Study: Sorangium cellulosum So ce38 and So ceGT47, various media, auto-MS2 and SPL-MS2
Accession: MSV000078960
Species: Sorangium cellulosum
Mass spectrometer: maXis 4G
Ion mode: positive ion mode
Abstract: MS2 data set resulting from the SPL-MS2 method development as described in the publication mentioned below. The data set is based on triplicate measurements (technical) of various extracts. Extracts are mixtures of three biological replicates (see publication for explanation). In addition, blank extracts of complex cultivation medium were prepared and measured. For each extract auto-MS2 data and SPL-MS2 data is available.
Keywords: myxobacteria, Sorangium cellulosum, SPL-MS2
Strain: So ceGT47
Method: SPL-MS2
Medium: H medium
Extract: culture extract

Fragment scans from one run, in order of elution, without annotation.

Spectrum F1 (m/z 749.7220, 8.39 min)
```
293.1321 <100>
236.1108 <77>
277.1036 <51>
569.2263 <36>
294.1353 <16>
237.1141 <16>
382.1786 <14>
295.1144 <12>
570.2300 <10>
278.1051 <9>
```

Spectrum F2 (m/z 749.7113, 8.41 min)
```
293.1321 <100>
236.1106 <77>
277.1031 <49>
569.2266 <35>
294.1344 <21>
382.1784 <17>
295.1140 <15>
570.2291 <12>
237.1138 <11>
508.2107 <10>
```

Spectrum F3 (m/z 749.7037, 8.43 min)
```
293.1320 <100>
236.1105 <87>
277.1034 <52>
569.2260 <31>
382.1792 <23>
294.1353 <16>
237.1142 <14>
216.0861 <12>
570.2291 <11>
295.1142 <11>
```

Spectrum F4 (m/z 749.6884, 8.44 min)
```
293.1317 <100>
236.1106 <69>
277.1023 <52>
569.2272 <41>
294.1351 <22>
295.1142 <20>
570.2313 <13>
237.1130 <12>
382.1796 <12>
508.2097 <12>
```

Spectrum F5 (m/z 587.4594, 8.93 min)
```
236.1104 <100>
293.1320 <51>
277.1035 <38>
237.1136 <16>
294.1343 <9>
265.1365 <8>
238.1065 <5>
569.2257 <5>
216.0499 <5>
295.1131 <5>
```

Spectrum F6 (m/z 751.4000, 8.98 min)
```
751.3994 <100>
680.3586 <11>
729.4168 <8>
730.4174 <5>
432.2386 <5>
587.2388 <4>
681.3621 <4>
302.1034 <4>
```

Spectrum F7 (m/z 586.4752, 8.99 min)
```
236.1106 <100>
293.1325 <32>
293.0980 <21>
277.1033 <16>
237.1139 <14>
294.1344 <9>
265.1371 <8>
238.1061 <7>
295.1092 <4>
216.0510 <4>
```

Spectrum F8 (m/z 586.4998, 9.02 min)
```
236.1104 <100>
293.1320 <56>
237.1134 <18>
294.1357 <13>
277.1033 <12>
293.0988 <9>
265.1365 <7>
238.1067 <5>
278.1055 <4>
295.1159 <4>
```

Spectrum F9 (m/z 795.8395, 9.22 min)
```
293.1327 <100>
236.1112 <81>
398.1743 <23>
294.1352 <19>
380.1639 <18>
237.1137 <12>
399.1769 <5>
381.1662 <4>
295.1294 <4>
238.1082 <4>
```

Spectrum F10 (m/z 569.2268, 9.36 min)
```
236.1109 <100>
277.1039 <39>
293.1321 <38>
237.1144 <16>
278.1078 <12>
569.2253 <9>
294.1332 <9>
238.1049 <6>
259.0926 <5>
216.0508 <4>
```

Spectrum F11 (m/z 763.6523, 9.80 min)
```
236.1107 <100>
293.1316 <92>
382.1791 <36>
237.1134 <19>
294.1335 <16>
404.1578 <7>
383.1809 <7>
238.1072 <6>
295.1304 <5>
254.1207 <4>
```

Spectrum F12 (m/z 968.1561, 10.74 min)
```
474.3206 <100>
456.3103 <61>
475.3220 <30>
457.2971 <28>
211.1699 <12>
439.2834 <12>
438.2983 <10>
193.1612 <10>
287.1654 <10>
458.2986 <8>
```

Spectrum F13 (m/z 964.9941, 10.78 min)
```
474.3214 <100>
456.3104 <59>
475.3243 <27>
457.3131 <17>
438.2999 <13>
476.3268 <5>
439.2995 <4>
360.2170 <4>
378.2270 <3>
394.3104 <3>
```

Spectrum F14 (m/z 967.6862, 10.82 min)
```
474.3221 <100>
456.3107 <61>
475.3245 <27>
457.3140 <17>
438.2994 <12>
476.3267 <7>
360.2159 <4>
439.3011 <4>
378.2270 <3>
420.2896 <3>
```

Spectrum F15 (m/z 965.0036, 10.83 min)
```
474.3213 <100>
456.3103 <55>
475.3240 <25>
457.3131 <13>
438.2996 <12>
476.3264 <5>
439.2992 <4>
378.2261 <3>
360.2162 <3>
458.3161 <3>
```

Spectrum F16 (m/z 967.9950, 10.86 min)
```
474.3206 <100>
456.3095 <58>
475.3238 <38>
457.3129 <21>
438.2983 <13>
378.2247 <7>
476.3263 <5>
439.3018 <5>
360.2179 <4>
439.2847 <4>
```

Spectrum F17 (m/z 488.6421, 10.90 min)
```
470.3247 <100>
146.0817 <38>
374.2331 <30>
364.2462 <29>
382.3089 <28>
471.3287 <25>
392.2433 <21>
346.2372 <18>
452.3168 <18>
188.0898 <13>
```

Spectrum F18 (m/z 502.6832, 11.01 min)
```
160.0974 <100>
378.2628 <46>
406.2578 <40>
484.3398 <19>
379.2669 <18>
202.1078 <17>
161.1004 <15>
407.2632 <14>
336.2146 <10>
172.0979 <9>
```

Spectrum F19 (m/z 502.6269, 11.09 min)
```
160.0976 <100>
378.2634 <54>
406.2588 <43>
202.1081 <26>
484.3410 <19>
270.1706 <13>
407.2620 <12>
379.2658 <11>
485.3456 <9>
336.2179 <9>
```

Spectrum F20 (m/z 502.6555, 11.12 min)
```
160.0973 <100>
378.2635 <62>
406.2584 <44>
202.1082 <24>
407.2609 <19>
270.1695 <19>
379.2659 <18>
484.3394 <14>
161.0998 <14>
343.1892 <12>
```

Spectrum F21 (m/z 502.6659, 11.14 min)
```
160.0975 <100>
378.2626 <75>
406.2583 <42>
484.3409 <31>
202.1073 <26>
407.2603 <16>
270.1704 <15>
350.2287 <14>
360.2518 <13>
161.0997 <12>
```

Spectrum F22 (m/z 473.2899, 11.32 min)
```
457.2939 <100>
439.2839 <46>
199.1495 <33>
215.1439 <30>
201.1647 <27>
197.1315 <24>
185.1317 <23>
458.2946 <22>
231.1710 <22>
207.1008 <20>
```

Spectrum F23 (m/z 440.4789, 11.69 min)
```
299.2580 <100>
300.2609 <24>
243.2304 <10>
268.2649 <6>
301.2662 <5>
```

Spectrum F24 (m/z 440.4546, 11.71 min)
```
299.2586 <100>
300.2609 <20>
243.2324 <11>
244.2351 <4>
268.2659 <3>
```

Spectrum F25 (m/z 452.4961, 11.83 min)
```
311.2586 <100>
312.2613 <20>
280.2637 <13>
281.2669 <4>
237.2213 <3>
313.2646 <3>
216.0637 <2>
```

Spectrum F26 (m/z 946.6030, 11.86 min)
```
452.2773 <100>
311.2580 <31>
453.2777 <25>
903.5499 <12>
434.2644 <9>
474.2590 <9>
928.5919 <7>
216.0655 <7>
454.2881 <5>
312.2617 <5>
```

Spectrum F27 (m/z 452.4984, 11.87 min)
```
311.2582 <100>
312.2613 <24>
280.2641 <14>
281.2661 <4>
237.2214 <3>
313.2663 <3>
```

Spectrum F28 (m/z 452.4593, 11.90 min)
```
311.2581 <100>
312.2605 <24>
280.2627 <13>
```

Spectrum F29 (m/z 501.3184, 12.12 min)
```
501.3173 <100>
478.2916 <12>
461.3251 <11>
479.3354 <9>
469.3726 <5>
439.3168 <5>
```

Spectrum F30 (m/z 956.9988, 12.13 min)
```
337.2738 <100>
338.2771 <31>
478.2921 <26>
481.2693 <10>
479.2957 <7>
501.3158 <5>
339.2806 <4>
```

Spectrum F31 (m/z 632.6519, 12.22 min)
```
250.1261 <100>
278.1204 <32>
442.2040 <25>
251.1294 <23>
596.3382 <23>
614.3483 <17>
560.3153 <12>
424.1931 <11>
615.3510 <11>
268.1356 <9>
```

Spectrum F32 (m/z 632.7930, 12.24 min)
```
250.1262 <100>
278.1211 <26>
442.2040 <23>
596.3406 <21>
251.1298 <21>
578.3278 <14>
614.3502 <14>
424.1933 <13>
460.2148 <13>
222.0945 <12>
```

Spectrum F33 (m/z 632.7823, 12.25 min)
```
250.1263 <100>
278.1205 <33>
596.3372 <26>
442.2036 <23>
578.3279 <19>
614.3497 <17>
251.1292 <17>
222.0952 <15>
460.2155 <13>
424.1939 <12>
```

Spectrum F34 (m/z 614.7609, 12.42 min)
```
250.1261 <100>
596.3389 <40>
278.1203 <30>
372.1981 <20>
460.2147 <19>
597.3442 <18>
251.1292 <16>
578.3271 <15>
442.2029 <11>
354.1883 <10>
```

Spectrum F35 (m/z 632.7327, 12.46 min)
```
250.1267 <100>
596.3402 <34>
614.3506 <28>
278.1212 <24>
578.3293 <22>
460.2146 <19>
251.1296 <17>
597.3427 <13>
354.1880 <12>
615.3528 <12>
```

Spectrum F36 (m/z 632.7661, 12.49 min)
```
250.1265 <100>
596.3395 <40>
614.3500 <35>
278.1210 <29>
578.3287 <27>
460.2139 <23>
251.1291 <19>
597.3419 <17>
372.1982 <15>
615.3532 <14>
```

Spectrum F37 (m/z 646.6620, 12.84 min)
```
250.1263 <100>
610.3541 <38>
628.3666 <31>
592.3438 <27>
474.2292 <26>
278.1206 <22>
593.3458 <17>
251.1282 <17>
611.3571 <16>
456.2206 <12>
```

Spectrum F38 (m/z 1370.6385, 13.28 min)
```
439.2834 <100>
457.2935 <54>
440.2862 <32>
343.1904 <27>
895.5718 <25>
455.2760 <21>
193.1594 <21>
421.2733 <20>
361.2010 <19>
913.5836 <19>
```

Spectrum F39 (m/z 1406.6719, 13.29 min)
```
457.2939 <100>
439.2831 <89>
913.5812 <39>
931.5905 <36>
421.2745 <32>
914.5825 <32>
193.1587 <32>
895.5713 <31>
458.2978 <31>
440.2878 <31>
```

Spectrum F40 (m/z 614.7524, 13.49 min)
```
250.1263 <100>
596.3395 <63>
460.2149 <41>
597.3422 <30>
268.1373 <22>
442.2046 <21>
278.1213 <19>
251.1289 <14>
578.3284 <13>
461.2176 <12>
```

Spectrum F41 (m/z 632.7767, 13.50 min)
```
250.1268 <100>
596.3403 <49>
460.2152 <41>
614.3508 <26>
268.1370 <22>
597.3432 <21>
442.2044 <21>
278.1211 <20>
251.1296 <15>
461.2179 <13>
```

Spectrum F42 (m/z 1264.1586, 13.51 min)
```
614.3517 <100>
596.3398 <42>
615.3541 <36>
597.3427 <18>
616.3534 <10>
598.3432 <5>
460.2140 <5>
250.1262 <3>
578.3290 <2>
```

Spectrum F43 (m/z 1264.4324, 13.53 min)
```
614.3518 <100>
596.3405 <42>
615.3544 <38>
597.3439 <16>
616.3522 <10>
598.3414 <4>
460.2146 <3>
632.3607 <3>
578.3284 <2>
617.3525 <2>
```

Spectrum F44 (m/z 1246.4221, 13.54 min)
```
614.3502 <100>
615.3530 <43>
596.3398 <20>
616.3553 <15>
597.3419 <7>
598.3432 <4>
460.2123 <3>
617.3491 <2>
```

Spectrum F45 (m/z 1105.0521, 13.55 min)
```
614.3506 <100>
596.3400 <54>
615.3532 <40>
597.3433 <28>
460.2151 <12>
616.3522 <9>
250.1264 <7>
578.3282 <7>
598.3407 <5>
461.2185 <4>
```

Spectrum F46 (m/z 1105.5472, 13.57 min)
```
614.3500 <100>
596.3391 <67>
615.3525 <49>
597.3415 <25>
616.3522 <13>
460.2149 <11>
250.1274 <7>
598.3458 <6>
578.3273 <6>
461.2202 <4>
```

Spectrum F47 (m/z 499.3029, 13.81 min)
```
499.3022 <100>
367.2587 <13>
481.2926 <9>
482.2900 <5>
437.3052 <4>
411.2149 <4>
368.2615 <4>
397.2706 <3>
483.3005 <3>
155.0331 <3>
```

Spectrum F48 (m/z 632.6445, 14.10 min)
```
250.1260 <100>
596.3402 <60>
578.3296 <46>
278.1214 <34>
372.1983 <26>
597.3424 <24>
579.3338 <22>
251.1292 <22>
354.1882 <21>
266.1208 <19>
```

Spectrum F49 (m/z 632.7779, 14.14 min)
```
250.1259 <100>
596.3398 <75>
578.3289 <43>
597.3428 <29>
278.1204 <28>
372.1991 <20>
579.3328 <17>
251.1289 <16>
560.3157 <16>
354.1881 <15>
```

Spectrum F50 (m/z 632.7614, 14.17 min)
```
250.1264 <100>
596.3380 <93>
578.3278 <54>
278.1204 <34>
597.3414 <31>
354.1876 <28>
372.1989 <22>
251.1288 <20>
460.2135 <20>
560.3173 <18>
```

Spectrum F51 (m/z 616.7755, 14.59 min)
```
444.2200 <100>
250.1263 <100>
598.3546 <58>
426.2086 <40>
445.2229 <34>
268.1368 <31>
580.3441 <26>
599.3578 <25>
278.1212 <15>
266.1216 <14>
```

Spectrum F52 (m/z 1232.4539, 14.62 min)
```
598.3555 <100>
599.3582 <41>
444.2195 <18>
580.3431 <16>
600.3569 <13>
616.3658 <7>
581.3476 <6>
445.2227 <4>
562.3340 <4>
462.2293 <3>
```

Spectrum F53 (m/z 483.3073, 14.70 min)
```
387.2131 <100>
483.3071 <94>
388.2185 <31>
325.2129 <8>
313.2741 <7>
369.2041 <6>
465.3009 <6>
421.3033 <4>
289.1411 <4>
290.1461 <4>
```

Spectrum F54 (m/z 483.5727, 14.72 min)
```
387.2134 <100>
388.2168 <26>
443.3154 <11>
461.3269 <8>
462.3272 <7>
421.3069 <6>
389.2188 <5>
422.3110 <5>
444.3188 <5>
348.2220 <3>
```

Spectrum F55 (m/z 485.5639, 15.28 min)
```
463.3406 <100>
423.3230 <45>
464.3445 <28>
467.3131 <17>
445.3281 <17>
351.2522 <16>
```

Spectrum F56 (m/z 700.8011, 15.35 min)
```
559.5075 <100>
560.5103 <42>
306.2784 <14>
561.5123 <13>
279.2706 <10>
636.4993 <9>
533.4897 <7>
463.3440 <6>
395.2529 <6>
540.5100 <5>
```

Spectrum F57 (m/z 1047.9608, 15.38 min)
```
939.4702 <100>
940.4752 <48>
1029.5555 <20>
1007.5676 <19>
700.5242 <17>
942.4907 <16>
941.4790 <16>
880.4455 <13>
497.2848 <12>
249.1116 <11>
```

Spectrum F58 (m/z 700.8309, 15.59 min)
```
559.5074 <100>
560.5112 <42>
561.5142 <13>
306.2776 <10>
279.2679 <9>
533.4912 <8>
395.2533 <6>
542.5220 <4>
540.5128 <4>
```

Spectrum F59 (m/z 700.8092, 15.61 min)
```
559.5072 <100>
560.5107 <40>
371.2576 <17>
561.5129 <11>
558.5222 <7>
306.2787 <7>
465.3008 <6>
420.2880 <6>
353.2458 <6>
622.5131 <6>
```

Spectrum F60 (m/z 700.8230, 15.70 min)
```
559.5074 <100>
560.5095 <43>
561.5135 <15>
558.5193 <7>
322.2815 <6>
263.2366 <5>
419.3137 <5>
438.2978 <5>
```

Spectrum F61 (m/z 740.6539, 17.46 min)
```
381.2966 <100>
600.5320 <36>
382.2997 <31>
601.5366 <22>
582.5214 <21>
660.5338 <12>
376.3192 <12>
602.5446 <11>
661.5323 <9>
564.5123 <7>
```

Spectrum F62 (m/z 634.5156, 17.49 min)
```
383.3249 <100>
365.3148 <74>
366.2997 <41>
401.3344 <33>
369.3118 <31>
495.4739 <29>
269.2831 <28>
619.5355 <21>
384.3292 <18>
591.4722 <17>
```

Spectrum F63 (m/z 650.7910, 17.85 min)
```
509.4908 <100>
510.4947 <34>
381.3117 <12>
268.2668 <9>
511.4949 <8>
383.3243 <6>
364.2838 <5>
283.2633 <5>
363.3039 <5>
633.5529 <5>
```

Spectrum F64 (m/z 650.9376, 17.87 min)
```
509.4905 <100>
510.4951 <33>
383.3233 <11>
511.5010 <7>
381.3106 <7>
380.3165 <6>
268.2645 <6>
634.5176 <6>
365.3126 <6>
379.3289 <5>
```

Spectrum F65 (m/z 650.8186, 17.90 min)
```
509.4908 <100>
510.4947 <49>
268.2611 <14>
511.5008 <7>
365.3164 <7>
495.4789 <7>
363.2979 <7>
381.3110 <5>
508.4750 <5>
383.2493 <4>
```

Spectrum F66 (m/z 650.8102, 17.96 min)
```
509.4919 <100>
510.4944 <37>
268.2625 <14>
511.4981 <14>
381.3123 <8>
391.3307 <7>
622.5171 <6>
409.3399 <6>
283.2671 <6>
379.3286 <5>
```

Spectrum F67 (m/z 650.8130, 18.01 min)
```
509.4912 <100>
510.4938 <47>
268.2618 <10>
511.4984 <8>
383.2534 <7>
409.3432 <6>
495.4762 <6>
410.3407 <6>
383.3246 <6>
```

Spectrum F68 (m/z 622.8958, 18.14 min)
```
255.2675 <100>
579.4731 <100>
269.2840 <85>
271.2617 <54>
580.4755 <41>
369.2398 <35>
256.2719 <32>
481.4977 <31>
285.2788 <28>
365.2415 <17>
```

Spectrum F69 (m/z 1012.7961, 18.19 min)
```
622.5167 <100>
579.4730 <93>
623.5169 <63>
580.4770 <33>
255.2679 <32>
269.2832 <26>
271.2619 <11>
256.2718 <11>
369.2410 <11>
285.2785 <10>
```

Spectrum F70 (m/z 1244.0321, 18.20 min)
```
622.5152 <100>
579.4725 <44>
623.5189 <38>
580.4778 <15>
624.5203 <10>
255.2673 <7>
581.4811 <4>
271.2592 <4>
269.2822 <3>
636.5255 <3>
```

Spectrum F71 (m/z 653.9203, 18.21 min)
```
383.3261 <100>
365.3145 <91>
366.3004 <40>
401.3361 <35>
384.3287 <29>
385.3417 <27>
622.5136 <19>
635.5674 <18>
347.3040 <18>
509.4897 <15>
```

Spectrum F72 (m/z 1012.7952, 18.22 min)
```
622.5154 <100>
579.4725 <77>
623.5161 <39>
580.4764 <31>
255.2677 <28>
269.2835 <19>
653.5841 <14>
654.5839 <12>
256.2719 <8>
624.5242 <8>
```

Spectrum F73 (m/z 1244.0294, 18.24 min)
```
622.5155 <100>
623.5173 <40>
579.4711 <21>
580.4746 <10>
624.5211 <9>
653.5812 <8>
255.2693 <4>
269.2834 <4>
654.5828 <4>
636.5269 <3>
```

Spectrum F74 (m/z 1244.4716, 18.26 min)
```
622.5155 <100>
623.5189 <44>
579.4736 <28>
624.5224 <8>
580.4772 <8>
653.5833 <5>
255.2701 <4>
648.5283 <4>
686.5473 <4>
269.2845 <4>
```

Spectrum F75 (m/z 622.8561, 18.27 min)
```
579.4720 <100>
255.2679 <94>
269.2840 <71>
580.4759 <47>
271.2630 <47>
270.2874 <34>
369.2397 <32>
256.2713 <30>
285.2786 <29>
481.4941 <16>
```

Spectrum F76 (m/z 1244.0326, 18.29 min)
```
622.5154 <100>
623.5185 <37>
579.4725 <33>
580.4762 <17>
624.5200 <10>
255.2699 <8>
653.5803 <4>
271.2621 <4>
481.4951 <4>
269.2818 <4>
```

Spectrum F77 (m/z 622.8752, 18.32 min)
```
579.4723 <100>
255.2676 <99>
269.2829 <97>
580.4774 <38>
271.2622 <37>
285.2786 <36>
369.2391 <25>
256.2709 <23>
270.2873 <21>
383.2538 <13>
```

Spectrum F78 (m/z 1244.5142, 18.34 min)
```
622.5146 <100>
623.5186 <58>
579.4731 <35>
580.4771 <17>
624.5225 <8>
255.2684 <6>
269.2849 <5>
715.5369 <5>
369.2370 <4>
653.5808 <4>
```

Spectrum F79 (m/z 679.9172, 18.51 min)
```
409.3416 <100>
391.3307 <68>
622.5158 <66>
535.5060 <52>
277.2514 <42>
427.3510 <34>
623.5181 <33>
410.3441 <30>
392.3145 <27>
536.5107 <25>
```

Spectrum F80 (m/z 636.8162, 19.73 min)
```
269.2830 <100>
593.4896 <85>
285.2780 <30>
594.4912 <27>
383.2538 <20>
270.2871 <18>
365.2453 <18>
495.5100 <14>
241.2530 <11>
180.0456 <10>
```

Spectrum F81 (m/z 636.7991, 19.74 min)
```
269.2838 <100>
593.4885 <74>
594.4920 <34>
285.2780 <31>
270.2881 <24>
383.2548 <19>
211.2415 <11>
286.2814 <10>
365.2463 <10>
495.5139 <9>
```

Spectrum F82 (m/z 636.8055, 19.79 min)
```
269.2834 <100>
593.4880 <46>
285.2784 <36>
594.4924 <26>
383.2539 <23>
270.2862 <19>
495.5108 <11>
365.2449 <10>
286.2800 <8>
384.2578 <7>
```

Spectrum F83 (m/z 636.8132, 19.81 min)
```
269.2832 <100>
593.4875 <51>
285.2786 <27>
594.4921 <24>
270.2864 <22>
383.2548 <18>
286.2810 <10>
211.2407 <7>
241.2519 <7>
493.4572 <7>
```

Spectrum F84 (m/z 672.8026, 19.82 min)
```
531.4755 <100>
532.4792 <31>
533.4848 <14>
278.2462 <10>
279.2694 <6>
593.4890 <5>
395.2566 <5>
269.2831 <4>
235.2057 <4>
534.4917 <4>
```

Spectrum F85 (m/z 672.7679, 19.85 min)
```
531.4756 <100>
532.4782 <39>
269.2822 <14>
278.2475 <13>
533.4862 <13>
395.2512 <5>
594.4884 <4>
279.2685 <4>
261.2569 <4>
```

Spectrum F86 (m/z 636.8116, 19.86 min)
```
269.2834 <100>
593.4885 <58>
594.4911 <26>
285.2789 <23>
383.2538 <20>
270.2867 <20>
493.4609 <16>
495.4731 <10>
495.5114 <10>
286.2818 <9>
```

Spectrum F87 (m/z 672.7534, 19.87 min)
```
531.4757 <100>
532.4806 <42>
278.2480 <16>
533.4836 <9>
279.2510 <7>
593.4851 <5>
534.4911 <5>
269.2824 <5>
594.4899 <4>
261.2579 <3>
```

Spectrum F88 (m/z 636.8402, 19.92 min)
```
269.2831 <100>
593.4882 <61>
285.2780 <31>
270.2866 <26>
383.2527 <23>
594.4908 <21>
493.4590 <20>
495.5118 <14>
365.2432 <12>
286.2816 <12>
```

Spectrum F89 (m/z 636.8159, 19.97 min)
```
269.2838 <100>
593.4883 <52>
285.2776 <28>
594.4910 <27>
270.2865 <21>
383.2542 <20>
494.4621 <19>
493.4606 <14>
595.4896 <11>
365.2443 <10>
```

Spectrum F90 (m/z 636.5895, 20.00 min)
```
269.2835 <100>
593.4886 <52>
493.4606 <38>
285.2786 <31>
383.2534 <25>
594.4915 <20>
494.4628 <16>
495.5124 <15>
270.2872 <14>
271.2863 <8>
```

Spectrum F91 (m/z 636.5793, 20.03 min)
```
269.2840 <100>
593.4874 <72>
493.4599 <37>
285.2783 <32>
494.4632 <28>
594.4906 <26>
270.2865 <25>
383.2533 <20>
287.2944 <11>
495.5137 <11>
```

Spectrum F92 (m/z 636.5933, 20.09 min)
```
269.2834 <100>
593.4871 <66>
493.4596 <44>
594.4914 <29>
285.2787 <27>
494.4630 <23>
383.2545 <20>
495.4673 <12>
270.2869 <12>
384.2593 <11>
```

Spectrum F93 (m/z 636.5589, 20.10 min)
```
269.2835 <100>
593.4879 <51>
493.4590 <40>
383.2559 <32>
285.2780 <29>
594.4913 <20>
494.4635 <18>
270.2865 <16>
211.2392 <11>
241.2523 <11>
```

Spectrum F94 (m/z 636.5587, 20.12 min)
```
269.2836 <100>
593.4885 <50>
493.4595 <37>
285.2779 <36>
494.4642 <22>
270.2876 <22>
594.4907 <18>
383.2551 <18>
384.2577 <10>
495.5109 <9>
```

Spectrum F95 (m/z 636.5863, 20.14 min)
```
269.2834 <100>
593.4883 <49>
493.4597 <44>
494.4621 <28>
270.2873 <27>
285.2787 <25>
383.2563 <21>
594.4911 <16>
495.5068 <13>
365.2436 <9>
```
